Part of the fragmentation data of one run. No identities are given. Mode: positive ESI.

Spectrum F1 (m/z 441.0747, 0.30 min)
# Peak m/z|Relative intensity
203.0528|100
80.9492|55
261.0119|25
82.9458|24
135.0031|22
365.1072|15
225.0334|14
204.0553|8
263.0094|8
116.9932|7
261.0587|6
439.1371|4
263.0739|4
96.9218|4

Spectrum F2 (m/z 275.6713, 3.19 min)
# Peak m/z|Relative intensity
136.0760|100
239.1494|79
112.0881|33
185.1037|32
119.0502|18
91.0567|18
137.0779|17
180.1037|14
70.0669|13
197.1299|12
143.0820|11
240.1506|11
175.1202|9
115.0860|9

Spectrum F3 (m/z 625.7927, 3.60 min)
# Peak m/z|Relative intensity
623.0321|100
622.0286|58
616.7875|29
617.2885|20
624.0320|17
535.7616|16
540.0076|13
541.0106|10
536.2641|9
617.7898|7
558.0172|6
477.9877|6
592.3846|6
475.9967|4

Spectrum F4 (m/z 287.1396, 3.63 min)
# Peak m/z|Relative intensity
269.1291|100
225.1021|45
270.1355|13
213.1014|8
169.0754|8
267.1154|7
144.0825|6
223.0863|6
251.1130|6
226.1069|5
201.0540|5
195.0909|5
135.0432|4
208.1013|4

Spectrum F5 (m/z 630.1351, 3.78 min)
# Peak m/z|Relative intensity
617.7916|100
618.2933|60
536.7642|56
536.2613|37
416.8504|28
331.0998|27
617.2900|22
303.0488|20
543.7436|20
592.3904|19
537.2681|19
535.7585|16
145.0495|14
618.7927|12

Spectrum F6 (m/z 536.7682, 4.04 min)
# Peak m/z|Relative intensity
527.7634|100
528.2651|59
528.7648|23
414.3372|12
112.0764|8
529.2658|6
415.3418|4
145.0500|4

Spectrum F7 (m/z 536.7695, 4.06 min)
# Peak m/z|Relative intensity
527.7648|100
528.2637|55
528.7681|27
414.3375|20
112.0769|9
529.2690|6
415.3405|5
145.0497|3

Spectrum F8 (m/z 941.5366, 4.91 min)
# Peak m/z|Relative intensity
292.1294|100
941.5387|90
421.1723|63
136.0760|45
181.0970|33
441.3064|31
422.1751|21
293.1324|20
231.1712|19
211.1412|19
825.9484|18
169.1333|18
730.3779|16
197.1269|15

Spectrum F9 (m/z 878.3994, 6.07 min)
# Peak m/z|Relative intensity
308.1268|100
309.1291|19
326.1360|10

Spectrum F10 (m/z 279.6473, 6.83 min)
# Peak m/z|Relative intensity
184.0738|100
104.1070|49
216.9779|34
198.9691|24
154.9418|24
125.0004|24
131.0017|24
228.9806|21
112.9909|21
149.0135|19
190.9637|18
136.9332|16
172.9503|16
86.0976|16

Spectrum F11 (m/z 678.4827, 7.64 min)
# Peak m/z|Relative intensity
184.0739|100
247.2064|21
291.2330|20
133.0835|14
365.1370|9
89.0605|9
678.4763|9
661.4511|6
185.0751|6
221.1420|5
165.0944|5
177.1168|5

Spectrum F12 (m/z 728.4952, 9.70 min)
# Peak m/z|Relative intensity
184.0739|100
728.4970|27
411.3454|3

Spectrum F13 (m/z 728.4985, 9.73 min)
# Peak m/z|Relative intensity
184.0733|100
728.4960|29

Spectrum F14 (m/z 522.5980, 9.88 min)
# Peak m/z|Relative intensity
522.5981|100
520.5871|7
184.0724|4
270.3178|2
466.5397|2

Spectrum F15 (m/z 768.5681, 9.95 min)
# Peak m/z|Relative intensity
184.0736|100
627.5338|28
629.5483|25
628.5385|11
630.5555|8
195.0032|4
766.5400|4
341.3099|4
185.0762|4

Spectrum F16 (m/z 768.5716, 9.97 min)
# Peak m/z|Relative intensity
184.0732|100
627.5333|31
629.5491|22
628.5374|13
630.5527|8
185.0762|7
195.0021|4
633.5035|4
341.3019|3
459.2513|3

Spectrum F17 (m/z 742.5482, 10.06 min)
# Peak m/z|Relative intensity
184.0742|100
601.5201|46
602.5247|22
603.5336|16
308.2953|13
433.2330|6
306.2790|6
185.0765|5
604.5377|4
337.2749|4
339.2885|4

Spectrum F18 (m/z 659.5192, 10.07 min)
# Peak m/z|Relative intensity
659.5225|100
355.2829|10
184.0713|6
437.3607|6
377.2693|5
465.3889|5
493.4327|5
515.4064|5

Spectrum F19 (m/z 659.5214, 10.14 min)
# Peak m/z|Relative intensity
659.5195|100
355.2896|16
465.3946|9
493.4214|8
356.2873|7
487.3888|7
377.2653|6
155.1447|5
494.4231|4

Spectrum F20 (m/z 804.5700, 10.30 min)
# Peak m/z|Relative intensity
633.5068|100
184.0732|90
634.5074|48
195.0875|26
117.0912|15
389.2514|14
447.2914|13
621.4225|13
283.9971|11
635.5131|10
505.3329|10
186.1238|9
737.4946|9
115.0742|8

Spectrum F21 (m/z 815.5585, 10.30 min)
# Peak m/z|Relative intensity
815.5593|100
184.0739|54
185.0772|7
264.2693|6
679.4594|4
389.2483|4
563.3766|4
337.1022|3
505.3322|3
737.5052|3
621.4154|3
175.1342|3
157.1236|2
812.6104|2

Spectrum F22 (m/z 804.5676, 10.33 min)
# Peak m/z|Relative intensity
633.5053|100
184.0731|89
634.5113|50
195.0883|25
117.0929|14
447.2964|14
563.3777|14
635.5114|13
175.1306|10
185.0768|9
621.4221|9
505.3344|9
157.1048|8
679.4583|8

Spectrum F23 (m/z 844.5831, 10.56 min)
# Peak m/z|Relative intensity
844.5790|100
447.2992|4
157.1053|3
621.4158|3
505.3492|3
389.2519|3
679.4609|3
184.0750|3
563.3729|3
795.5457|2
331.2027|2
737.5117|2
842.6020|2
659.5320|2

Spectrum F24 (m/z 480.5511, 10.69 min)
# Peak m/z|Relative intensity
480.5504|100
478.5356|4
144.0805|3

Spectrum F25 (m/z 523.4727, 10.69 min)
# Peak m/z|Relative intensity
523.4696|100
520.5812|98
270.3161|31
521.5845|31
95.0871|19
284.2951|16
521.3547|15
211.2087|14
381.3306|14
521.3123|14
85.0994|14

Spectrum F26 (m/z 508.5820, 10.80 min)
# Peak m/z|Relative intensity
508.5819|100
506.5308|11

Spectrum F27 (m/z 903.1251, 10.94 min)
# Peak m/z|Relative intensity
903.1250|100
901.6097|8
117.0926|7
679.4579|6
899.7562|5
447.2878|5
601.5208|4
737.5042|4
505.3389|4
621.4177|4
175.1334|4
563.3815|4
853.5834|3
215.1443|3

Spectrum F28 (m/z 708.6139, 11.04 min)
# Peak m/z|Relative intensity
184.0735|100
409.3313|62
407.3175|52
601.5190|29
602.5187|23
549.4904|17
431.3122|15
410.3389|14
411.3470|12
623.5132|12
263.2375|12
706.5267|10
408.3181|9
95.0875|8

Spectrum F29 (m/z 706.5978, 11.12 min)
# Peak m/z|Relative intensity
409.3315|100
407.3163|95
601.5160|64
184.0736|44
602.5172|32
408.3171|31
410.3345|24
265.2580|16
411.3484|15
623.5032|11
429.3004|9
81.0709|9
135.1190|9
703.5485|9

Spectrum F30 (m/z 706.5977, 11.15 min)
# Peak m/z|Relative intensity
407.3170|100
409.3336|91
184.0735|79
601.5181|68
408.3184|29
602.5259|27
410.3327|26
265.2541|22
429.2975|19
431.3181|17
263.2375|15
411.3446|13
623.5066|12
95.0847|12

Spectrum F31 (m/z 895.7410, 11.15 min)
# Peak m/z|Relative intensity
895.7358|100
321.2399|5
639.5015|4
615.4999|3
599.5066|3
601.5175|2
576.5089|2
640.5024|2
597.4857|2
575.5012|2
337.2734|2
618.5144|2
602.5282|1
617.5131|1

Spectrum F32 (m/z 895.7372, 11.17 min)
# Peak m/z|Relative intensity
895.7347|100
321.2399|7
639.4966|5
575.5046|3
615.5008|2
576.5089|2
597.4908|2
616.4965|2
337.2746|2
601.5079|1
640.5101|1
600.4982|1
599.4986|1
319.2248|1

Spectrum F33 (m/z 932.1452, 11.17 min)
# Peak m/z|Relative intensity
932.1436|100
930.6236|9
795.5436|4
679.4550|4
737.5004|4
621.4147|4
738.5167|4
505.3337|4
447.2938|4
389.2472|3
186.1247|3
448.2973|3
184.0713|3
157.1016|3

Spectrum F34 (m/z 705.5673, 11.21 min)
# Peak m/z|Relative intensity
705.5663|100
184.0728|28
409.3293|22
407.3146|17
551.5033|11
573.4895|9
449.3265|9
552.5056|8
601.5131|6
355.2878|6
703.5408|6
155.0706|5
433.3266|5
408.3081|5

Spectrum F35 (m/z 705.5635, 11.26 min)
# Peak m/z|Relative intensity
705.5652|100
184.0740|18
449.3230|13
551.5013|12
409.3319|12
355.2834|11
703.5425|10
573.4809|8
155.0679|6
601.5164|6
574.4863|6
407.3155|6
552.4953|6
602.5289|4

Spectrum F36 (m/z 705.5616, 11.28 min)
# Peak m/z|Relative intensity
705.5636|100
184.0734|16
573.4855|14
551.5043|13
449.3248|13
703.5529|13
409.3346|11
601.5163|8
355.2805|8
552.5004|8
407.3152|7
155.0690|6
574.4938|6
408.3136|4

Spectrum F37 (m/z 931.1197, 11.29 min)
# Peak m/z|Relative intensity
931.1181|100
417.2447|7
200.1222|6
928.6445|5
184.0735|5
591.3674|5
649.4166|4
823.5436|4
475.2881|4
929.1531|4
765.4919|4
533.3269|3
186.1253|3
707.4584|3

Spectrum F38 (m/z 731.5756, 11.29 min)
# Peak m/z|Relative intensity
731.5800|100
184.0729|57
599.4974|14
577.5200|9
155.0675|7
381.3009|7
449.3264|6
578.5237|6
729.5538|5
355.2824|5
600.5082|4
356.2924|4
627.5352|4
601.5167|4

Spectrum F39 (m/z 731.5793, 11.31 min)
# Peak m/z|Relative intensity
731.5812|100
184.0739|44
599.5053|10
578.5204|10
155.0668|10
577.5206|10
449.3297|9
728.4575|7
600.5045|7
355.2798|5
729.5789|5
476.3481|5
605.5510|4
475.3409|4

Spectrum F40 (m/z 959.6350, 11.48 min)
# Peak m/z|Relative intensity
959.6362|100
591.3703|8
337.1023|7
823.5370|7
957.1536|7
957.6589|6
475.2892|6
649.4180|6
707.4603|5
765.4941|5
87.0443|5
533.3190|5
81.0324|4
175.1310|4

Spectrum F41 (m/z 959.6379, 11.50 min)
# Peak m/z|Relative intensity
959.6382|100
337.1027|8
533.3253|7
591.3694|7
957.1651|7
957.6600|6
649.4129|6
475.2913|6
823.5423|6
175.1364|5
621.4195|5
765.4995|5
233.1796|5
601.5125|5

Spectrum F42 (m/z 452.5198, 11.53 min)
# Peak m/z|Relative intensity
452.5186|100
452.4485|4

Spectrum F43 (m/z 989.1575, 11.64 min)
# Peak m/z|Relative intensity
989.1598|100
986.6832|9
921.7484|8
987.1922|8
87.0452|7
99.0825|7
621.4294|6
649.4185|6
737.5031|5
765.4963|5
200.1224|5
447.2973|5
939.6222|5
679.4520|5

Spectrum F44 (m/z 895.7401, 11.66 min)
# Peak m/z|Relative intensity
895.7379|100
321.2417|6
639.4962|6
337.2724|5
615.4911|4
617.5150|4
599.4971|3
613.4953|2
576.5103|2
319.2229|2
618.5108|2
245.2307|2
575.5015|2
640.4833|2

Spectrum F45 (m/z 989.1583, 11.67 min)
# Peak m/z|Relative intensity
989.1593|100
921.7598|9
922.7535|8
986.6827|8
707.4542|7
987.1902|6
649.4088|6
475.2878|6
853.5864|6
200.1196|6
563.3835|6
795.5406|4
591.3705|4
765.4982|4

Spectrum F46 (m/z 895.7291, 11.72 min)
# Peak m/z|Relative intensity
895.7363|100
601.5204|9
337.2744|8
321.2388|7
639.4939|5
339.2883|5
599.5017|4
613.4739|4
616.4985|4
576.5105|4
597.4843|4
618.5112|3
265.2484|3
319.2164|3

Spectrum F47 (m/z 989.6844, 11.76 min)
# Peak m/z|Relative intensity
989.6801|100
921.7485|14
922.7589|9
795.5356|5
923.7525|4
591.3649|4
177.1177|4
737.5151|4
157.1240|4
650.4133|3
233.1755|3
987.7369|3
87.0466|3

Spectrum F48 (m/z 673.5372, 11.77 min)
# Peak m/z|Relative intensity
673.5367|100
563.5071|8
369.2998|7
585.4804|5
564.5075|4
409.3307|4
391.2838|3
383.3192|3
395.3152|2
370.3070|2
392.2827|2
410.3452|2
671.6107|2
405.2976|2

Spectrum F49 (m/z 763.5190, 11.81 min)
# Peak m/z|Relative intensity
184.0737|100
101.0717|46
761.6243|18
760.6008|11
185.0770|5

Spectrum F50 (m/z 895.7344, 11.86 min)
# Peak m/z|Relative intensity
895.7366|100
613.4807|5
319.2266|5
337.2737|5
617.5168|4
639.4924|4
599.5069|3
321.2408|3
614.4915|3
149.1353|2
601.5135|2
893.7144|1
619.5283|1

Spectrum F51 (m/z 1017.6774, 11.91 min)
# Peak m/z|Relative intensity
1017.6796|100
1015.7057|10
708.4576|8
157.0979|8
533.3293|8
765.4913|7
707.4633|7
649.4209|7
99.0825|6
1015.2124|6
157.1207|6
939.6258|5

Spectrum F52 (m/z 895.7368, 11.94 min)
# Peak m/z|Relative intensity
895.7354|100
639.5008|6
319.2229|4
337.2754|4
599.4976|4
640.5089|3
613.4807|2
263.2410|2
577.5128|2
600.5076|2
601.5196|2
619.5353|2
617.5092|2
614.4709|2

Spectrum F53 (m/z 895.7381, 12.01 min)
# Peak m/z|Relative intensity
895.7360|100
319.2256|10
599.5009|6
613.4791|4
639.5072|4
614.4844|2
577.5350|2
617.5169|2
339.2849|2
640.4919|1
320.2280|1
601.5228|1
263.2309|1
619.5274|1

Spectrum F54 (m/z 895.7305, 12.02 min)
# Peak m/z|Relative intensity
895.7357|100
319.2252|9
639.4982|4
613.4827|4
599.5047|3
320.2317|3
600.5071|2
577.5197|2
578.5212|2
640.5079|2
614.4870|2
621.4952|2
265.2562|1
263.2377|1

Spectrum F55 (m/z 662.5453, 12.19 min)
# Peak m/z|Relative intensity
662.5375|100
467.4070|19
383.3167|19
411.3472|12
433.3274|12
439.3771|12
405.2935|11
461.3574|10
489.3976|10
517.4263|8
495.4389|8
489.3215|8
551.3218|7
468.4085|6

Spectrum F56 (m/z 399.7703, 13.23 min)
# Peak m/z|Relative intensity
339.2192|100
337.2059|60
357.2298|50
331.2153|45
163.0148|32
125.0000|22
313.2043|19
184.0724|18
338.2105|16
319.1930|16
86.0992|15
321.2123|14
355.2140|13
115.9619|12

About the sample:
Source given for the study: food metagenome
MS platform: maXis
This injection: food category: food_source_complex; extract: ethanol-water (19:1); setting: solid material, frozen; method: C18 reverse phase UHPLC, ESI positive, Bruker maXis impact HD; material: Pizza_cheese_prepared_from_frozen_thick_crust
Study: GFOP - Food - Beverage - Data set 1
Repository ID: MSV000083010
